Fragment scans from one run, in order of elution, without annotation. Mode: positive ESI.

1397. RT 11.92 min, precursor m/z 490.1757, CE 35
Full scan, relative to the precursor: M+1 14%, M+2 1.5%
idx	m/z	Rel. Int.
1	148.0152	1.00

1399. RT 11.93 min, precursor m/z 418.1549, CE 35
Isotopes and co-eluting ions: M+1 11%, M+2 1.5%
idx	m/z	Rel. Int.
1	129.9719	0.12
2	148.0118	1.00
3	400.0546	0.05

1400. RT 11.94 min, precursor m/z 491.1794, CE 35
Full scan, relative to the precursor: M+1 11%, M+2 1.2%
idx	m/z	Rel. Int.
1	148.0438	1.00
2	148.9898	0.42
3	155.9879	0.07
4	353.0186	0.05
5	357.2963	0.06
6	360.3357	0.05
7	393.0058	0.96
8	419.1457	0.12
9	473.1319	0.26

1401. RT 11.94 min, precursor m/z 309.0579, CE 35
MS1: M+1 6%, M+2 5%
idx	m/z	Rel. Int.
1	125.9265	0.07
2	185.9835	0.10
3	204.0533	1.00
4	220.1194	0.06
5	290.0953	0.05
6	291.0774	0.13

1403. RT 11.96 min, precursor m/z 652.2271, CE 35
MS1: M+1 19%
idx	m/z	Rel. Int.
1	288.9107	0.10
2	324.9560	1.00
3	342.8658	0.05
4	472.2274	0.05
5	486.9064	0.24
6	504.8516	0.15
7	553.7277	0.06
8	634.2405	0.12

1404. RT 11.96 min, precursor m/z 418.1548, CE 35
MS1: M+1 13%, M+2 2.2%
idx	m/z	Rel. Int.
1	129.9481	0.09
2	147.9495	1.00
3	400.0259	0.11

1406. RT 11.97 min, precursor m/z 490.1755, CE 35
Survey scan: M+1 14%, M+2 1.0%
idx	m/z	Rel. Int.
1	148.1383	0.83
2	345.2621	0.08
3	393.0240	1.00
4	472.8570	0.35
5	474.1660	0.23

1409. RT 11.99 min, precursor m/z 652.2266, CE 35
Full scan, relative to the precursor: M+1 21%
idx	m/z	Rel. Int.
1	288.8400	0.17
2	325.0957	1.00
3	342.8983	0.12
4	472.2241	0.09
5	486.9571	0.35
6	504.9368	0.08
7	554.0339	0.05
8	634.2040	0.11

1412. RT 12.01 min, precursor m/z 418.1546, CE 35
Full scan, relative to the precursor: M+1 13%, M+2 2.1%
idx	m/z	Rel. Int.
1	129.9685	0.11
2	147.9174	1.00
3	400.4260	0.07

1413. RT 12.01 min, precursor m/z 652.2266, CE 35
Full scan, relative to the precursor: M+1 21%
idx	m/z	Rel. Int.
1	288.8673	0.15
2	324.9701	1.00
3	486.8856	0.25
4	634.1680	0.07

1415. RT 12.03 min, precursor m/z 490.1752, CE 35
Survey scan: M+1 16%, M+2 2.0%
idx	m/z	Rel. Int.
1	147.9691	1.00
2	183.0429	0.08
3	344.9743	0.05

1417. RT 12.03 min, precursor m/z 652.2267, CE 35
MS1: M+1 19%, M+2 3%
idx	m/z	Rel. Int.
1	288.8431	0.16
2	325.0133	1.00
3	342.8707	0.06
4	472.3980	0.09
5	486.4153	0.23
6	487.1504	0.12
7	487.9327	0.07
8	555.0932	0.05

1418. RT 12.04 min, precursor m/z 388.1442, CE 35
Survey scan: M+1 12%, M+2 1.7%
idx	m/z	Rel. Int.
1	148.0013	0.81
2	192.0156	0.09
3	280.1892	0.09
4	297.2046	0.11
5	298.0872	0.32
6	327.7004	0.10
7	360.4060	0.12
8	370.0282	1.00

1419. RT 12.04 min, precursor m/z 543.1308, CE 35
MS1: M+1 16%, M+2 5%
idx	m/z	Rel. Int.
1	363.0589	0.87
2	381.1460	1.00
3	396.1590	0.12
4	445.0237	0.04
5	524.1689	0.04

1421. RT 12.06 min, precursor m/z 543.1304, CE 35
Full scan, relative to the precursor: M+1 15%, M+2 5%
idx	m/z	Rel. Int.
1	363.0978	0.85
2	381.1094	1.00
3	395.0262	0.05
4	396.1371	0.06
5	525.1603	0.04

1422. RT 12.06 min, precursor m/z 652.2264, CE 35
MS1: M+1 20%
idx	m/z	Rel. Int.
1	288.2036	0.06
2	289.0375	0.16
3	310.9095	0.08
4	324.9210	1.00
5	326.3072	0.10
6	343.0532	0.09
7	468.9117	0.05
8	472.2458	0.15
9	486.3701	0.19
10	487.0123	0.30

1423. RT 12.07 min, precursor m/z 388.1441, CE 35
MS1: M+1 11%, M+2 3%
idx	m/z	Rel. Int.
1	129.9893	0.12
2	147.9142	0.95
3	162.9089	0.08
4	279.1216	0.11
5	280.0753	0.31
6	281.8206	0.12
7	297.2019	0.12
8	298.1671	0.98
9	338.9596	0.06
10	358.1429	0.23
11	369.9311	1.00

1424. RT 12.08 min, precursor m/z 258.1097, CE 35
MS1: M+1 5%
idx	m/z	Rel. Int.
1	103.9471	1.00

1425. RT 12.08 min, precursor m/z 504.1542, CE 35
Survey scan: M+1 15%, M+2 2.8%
idx	m/z	Rel. Int.
1	148.0695	1.00
2	387.5418	0.13
3	485.9002	0.67

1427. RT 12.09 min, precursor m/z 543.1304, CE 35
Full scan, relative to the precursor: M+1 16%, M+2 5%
idx	m/z	Rel. Int.
1	363.0855	0.75
2	381.0948	1.00
3	395.9822	0.04

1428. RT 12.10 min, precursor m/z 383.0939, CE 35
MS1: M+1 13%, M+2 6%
idx	m/z	Rel. Int.
1	163.1961	0.05
2	203.0437	0.19
3	214.1819	0.04
4	217.9377	0.06
5	221.1329	0.16
6	261.0352	0.14
7	263.1227	0.06
8	285.1811	0.10
9	287.2451	0.08
10	291.2053	0.40
11	292.1309	0.15
12	293.1540	1.00
13	321.0694	0.95
14	322.8576	0.10
15	325.2714	0.10
16	339.6881	0.07
17	364.2837	0.53
18	365.0216	0.82

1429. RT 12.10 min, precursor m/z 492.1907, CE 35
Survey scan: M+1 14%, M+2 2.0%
idx	m/z	Rel. Int.
1	147.9685	1.00
2	149.0237	0.65
3	170.0465	0.04
4	182.8992	0.15
5	296.3058	0.10
6	345.1450	0.07
7	346.2052	0.15
8	376.9335	0.04
9	395.0159	0.15
10	475.0754	0.14

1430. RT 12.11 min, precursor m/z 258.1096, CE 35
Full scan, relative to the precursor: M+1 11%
idx	m/z	Rel. Int.
1	103.9339	1.00

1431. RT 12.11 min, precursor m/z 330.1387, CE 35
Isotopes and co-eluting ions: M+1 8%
idx	m/z	Rel. Int.
1	120.0588	0.10
2	147.9739	1.00
3	175.0909	0.10
4	183.0595	0.06
5	210.1430	0.06
6	239.0376	0.12
7	312.3554	0.28

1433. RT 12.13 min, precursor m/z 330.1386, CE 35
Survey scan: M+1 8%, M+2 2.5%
idx	m/z	Rel. Int.
1	147.8960	1.00
2	183.0859	0.05
3	210.1008	0.20
4	238.8466	0.20
5	312.0198	0.24
6	312.7307	0.06

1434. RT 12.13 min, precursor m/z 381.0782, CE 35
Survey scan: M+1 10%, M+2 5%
idx	m/z	Rel. Int.
1	288.8914	0.07
2	290.1348	1.00
3	362.2401	0.07

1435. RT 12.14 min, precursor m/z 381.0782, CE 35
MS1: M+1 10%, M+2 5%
idx	m/z	Rel. Int.
1	203.0531	0.47
2	209.9316	0.05
3	221.0673	0.06
4	243.0271	0.06
5	254.0545	0.08
6	263.1993	0.15
7	266.9797	0.08
8	279.2820	0.12
9	281.9601	0.09
10	291.1264	0.30
11	292.2666	0.83
12	293.0989	0.87
13	295.2579	0.08
14	296.2246	0.08
15	320.9493	0.40
16	333.1930	0.08
17	338.1229	0.06
18	355.2401	0.05
19	364.2180	0.35
20	365.1762	1.00
21	366.1576	0.10

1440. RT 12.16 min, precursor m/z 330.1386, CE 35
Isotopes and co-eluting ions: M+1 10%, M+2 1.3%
idx	m/z	Rel. Int.
1	147.9844	1.00
2	182.8838	0.04
3	210.0944	0.11
4	239.1956	0.17
5	311.8260	0.05

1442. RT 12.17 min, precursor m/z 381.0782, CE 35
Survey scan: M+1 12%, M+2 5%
idx	m/z	Rel. Int.
1	182.8980	0.05
2	282.2028	0.04
3	290.1387	1.00

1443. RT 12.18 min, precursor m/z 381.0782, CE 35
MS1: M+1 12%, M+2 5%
idx	m/z	Rel. Int.
1	147.8755	0.15
2	203.0118	0.31
3	221.2108	0.40
4	292.3063	1.00
5	321.1409	0.14
6	347.4302	0.15
7	364.2172	0.14
8	365.2363	0.65

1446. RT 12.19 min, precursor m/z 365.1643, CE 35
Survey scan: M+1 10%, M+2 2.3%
idx	m/z	Rel. Int.
1	183.0747	0.10
2	201.8760	0.04
3	203.1359	0.13
4	274.1931	1.00
5	275.1276	0.16
6	305.1728	0.37
7	347.4038	0.09
8	355.8747	0.05

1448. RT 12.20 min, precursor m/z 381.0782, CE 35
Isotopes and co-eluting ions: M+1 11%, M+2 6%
idx	m/z	Rel. Int.
1	182.9964	0.09
2	189.0532	0.09
3	281.2675	0.10
4	290.0879	1.00
5	362.1749	0.07

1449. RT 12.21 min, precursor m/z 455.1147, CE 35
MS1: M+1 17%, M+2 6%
idx	m/z	Rel. Int.
1	293.0560	1.00
2	409.2468	0.10

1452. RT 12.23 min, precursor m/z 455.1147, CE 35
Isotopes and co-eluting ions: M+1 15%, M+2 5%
idx	m/z	Rel. Int.
1	242.5195	0.15
2	293.1541	1.00
3	363.2897	0.14
4	364.2149	0.26

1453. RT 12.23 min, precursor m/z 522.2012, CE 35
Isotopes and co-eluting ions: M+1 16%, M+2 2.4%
idx	m/z	Rel. Int.
1	147.9320	1.00
2	183.0324	0.75
3	339.0172	0.04
4	340.1509	0.26

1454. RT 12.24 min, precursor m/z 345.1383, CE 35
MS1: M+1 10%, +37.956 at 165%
idx	m/z	Rel. Int.
1	146.9709	0.10
2	164.9716	0.12
3	183.0286	1.00

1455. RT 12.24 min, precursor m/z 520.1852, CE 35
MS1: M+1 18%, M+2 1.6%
idx	m/z	Rel. Int.
1	148.0302	1.00
2	270.2265	0.34
3	305.2053	0.07
4	350.2363	0.08

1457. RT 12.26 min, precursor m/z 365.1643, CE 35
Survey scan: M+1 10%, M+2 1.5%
idx	m/z	Rel. Int.
1	131.9135	0.19
2	183.0585	1.00
3	184.9417	0.19
4	203.1412	0.65
5	234.9606	0.19
6	274.2003	0.62
7	275.2454	0.76
8	284.3007	0.54
9	305.1811	0.91
10	319.7326	0.25

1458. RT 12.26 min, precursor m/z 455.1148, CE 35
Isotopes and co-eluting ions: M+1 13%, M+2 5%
idx	m/z	Rel. Int.
1	275.1167	0.09
2	292.0605	0.06
3	293.1367	1.00
4	365.3946	0.10
5	380.0133	0.07
6	419.0774	0.06

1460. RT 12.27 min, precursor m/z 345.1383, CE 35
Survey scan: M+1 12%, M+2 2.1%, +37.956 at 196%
idx	m/z	Rel. Int.
1	146.9937	0.10
2	165.0199	0.10
3	183.0431	1.00

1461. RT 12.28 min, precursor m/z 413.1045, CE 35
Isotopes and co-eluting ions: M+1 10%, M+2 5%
idx	m/z	Rel. Int.
1	221.0327	1.00
2	231.0435	0.50
3	248.0466	0.12
4	290.1168	0.06
5	351.8657	0.04
6	353.3051	0.05

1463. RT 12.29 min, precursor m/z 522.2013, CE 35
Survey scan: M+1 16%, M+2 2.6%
idx	m/z	Rel. Int.
1	148.0181	1.00
2	183.1438	0.50
3	325.0942	0.06
4	340.0496	0.21

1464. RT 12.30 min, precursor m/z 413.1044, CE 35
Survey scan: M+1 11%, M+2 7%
idx	m/z	Rel. Int.
1	220.9354	1.00
2	230.9943	0.31
3	248.0318	0.08
4	395.1631	0.04

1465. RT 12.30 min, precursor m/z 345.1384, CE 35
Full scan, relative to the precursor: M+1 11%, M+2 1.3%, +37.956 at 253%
idx	m/z	Rel. Int.
1	146.9507	0.10
2	164.9999	0.10
3	183.0002	1.00

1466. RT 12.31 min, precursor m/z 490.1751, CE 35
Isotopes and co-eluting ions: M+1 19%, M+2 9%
idx	m/z	Rel. Int.
1	227.2278	0.21
2	360.0550	0.42
3	361.2800	0.47
4	378.1844	1.00
5	379.1189	0.62
6	409.8540	0.62

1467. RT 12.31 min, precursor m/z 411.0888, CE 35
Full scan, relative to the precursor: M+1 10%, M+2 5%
idx	m/z	Rel. Int.
1	119.0306	0.04
2	157.1343	0.04
3	175.1020	0.09
4	186.1400	0.04
5	213.2485	0.04
6	218.9250	0.41
7	231.0577	1.00
8	249.0668	0.26
9	291.0632	0.06
10	295.2287	0.04
11	320.9010	0.05
12	331.2181	0.04
13	351.0103	0.07
14	352.2916	0.35
15	374.2970	0.08
16	390.1727	0.04
17	392.2699	0.05

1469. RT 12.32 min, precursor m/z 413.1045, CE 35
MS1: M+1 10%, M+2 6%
idx	m/z	Rel. Int.
1	220.9821	1.00
2	231.0633	0.32
3	248.0320	0.19
4	290.3101	0.08
5	353.3781	0.05
6	394.4715	0.05
7	395.1104	0.05
8	400.7564	0.09

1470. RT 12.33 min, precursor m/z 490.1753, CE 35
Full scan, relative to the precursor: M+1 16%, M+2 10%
idx	m/z	Rel. Int.
1	147.8874	0.12
2	345.9662	0.32
3	358.3308	0.25
4	361.2706	0.23
5	378.1325	1.00
6	379.2558	0.56
7	431.2224	0.18
8	472.4474	0.29

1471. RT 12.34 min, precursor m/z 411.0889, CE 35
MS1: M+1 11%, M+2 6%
idx	m/z	Rel. Int.
1	189.1375	0.09
2	204.2084	0.25
3	207.0982	0.07
4	219.0300	0.72
5	220.8433	0.09
6	221.7425	0.07
7	228.2307	0.05
8	231.0089	1.00
9	247.9355	0.05
10	248.9679	0.26
11	286.9881	0.10
12	314.1293	0.05
13	314.8611	0.06
14	326.1686	0.05
15	351.2008	0.25
16	352.3054	0.55
17	369.3077	0.08
18	374.3989	0.12
19	390.2502	0.05
20	392.0425	0.06

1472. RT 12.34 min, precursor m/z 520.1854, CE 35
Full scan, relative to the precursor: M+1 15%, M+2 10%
idx	m/z	Rel. Int.
1	147.8708	0.99
2	241.2428	0.41
3	250.0815	0.33
4	262.2017	0.54
5	270.1659	0.71
6	327.0325	0.45
7	341.2448	1.00
8	358.4323	0.50
9	385.1990	0.41
10	405.4818	0.42

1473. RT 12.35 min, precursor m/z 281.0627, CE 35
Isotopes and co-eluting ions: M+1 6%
idx	m/z	Rel. Int.
1	182.9479	0.23
2	262.9877	0.08
3	265.0532	1.00

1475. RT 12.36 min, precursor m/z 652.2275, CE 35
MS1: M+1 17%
idx	m/z	Rel. Int.
1	288.9033	0.08
2	310.2175	0.20
3	325.0098	0.92
4	342.7328	0.15
5	371.3890	0.05
6	472.4390	0.07
7	486.9905	0.07
8	489.9433	1.00

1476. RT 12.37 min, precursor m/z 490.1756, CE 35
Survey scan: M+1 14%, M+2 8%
idx	m/z	Rel. Int.
1	148.0231	1.00
2	287.2639	0.49
3	296.1594	0.44
4	378.5035	0.37

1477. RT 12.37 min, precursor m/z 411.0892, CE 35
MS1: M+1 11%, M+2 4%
idx	m/z	Rel. Int.
1	145.0341	0.07
2	185.9372	0.08
3	204.0990	0.43
4	207.0767	0.06
5	219.0484	0.58
6	220.9628	0.04
7	231.0698	1.00
8	248.2563	0.12
9	249.0766	0.68
10	264.1429	0.45
11	287.1508	0.06
12	288.1931	0.15
13	291.3047	0.07
14	308.1454	0.07
15	320.2791	0.15
16	320.8958	0.06
17	351.1670	0.14
18	352.2937	0.35
19	367.2513	0.07
20	373.9345	0.08
21	392.1824	0.05
22	393.1827	0.22

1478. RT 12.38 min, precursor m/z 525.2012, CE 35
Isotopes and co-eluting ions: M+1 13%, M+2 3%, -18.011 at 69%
idx	m/z	Rel. Int.
1	273.1946	0.22
2	331.2176	0.07
3	362.1689	0.09
4	363.1375	1.00
5	367.0490	0.10
6	427.2917	0.17
7	442.7858	0.09
8	443.7388	0.63
9	481.4440	0.12

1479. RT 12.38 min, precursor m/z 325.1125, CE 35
idx	m/z	Rel. Int.
1	268.1614	1.00
2	269.1378	0.21

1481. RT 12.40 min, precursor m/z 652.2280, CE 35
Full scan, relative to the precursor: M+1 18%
idx	m/z	Rel. Int.
1	271.0260	0.06
2	288.9662	0.10
3	310.2166	0.25
4	324.9561	1.00
5	342.8738	0.23
6	480.4289	0.07
7	487.0508	0.08
8	489.3000	0.07
9	490.0561	0.98

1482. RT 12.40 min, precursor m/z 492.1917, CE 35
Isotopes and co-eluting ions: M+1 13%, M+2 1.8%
idx	m/z	Rel. Int.
1	147.9499	1.00
2	183.0319	0.05

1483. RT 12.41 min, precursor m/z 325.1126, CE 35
idx	m/z	Rel. Int.
1	144.9203	0.05
2	162.9127	0.13
3	268.1769	1.00
4	269.1635	0.20
5	271.0093	0.07
6	288.9412	0.28

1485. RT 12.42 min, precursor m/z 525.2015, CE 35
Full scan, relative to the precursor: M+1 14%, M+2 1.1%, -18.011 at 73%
idx	m/z	Rel. Int.
1	363.1647	1.00
2	444.1240	0.27
3	463.2729	0.07

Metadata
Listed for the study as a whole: Petroselinum crispum, blank sample
Acquired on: LTQ-FT (Thermo Fisher Scientific)
Sample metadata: cultivar: Paramount; treatment: cultivation shelf grown, 34S labeled; tissue: shoot
Project: LC-MS analysis of parsley
Repository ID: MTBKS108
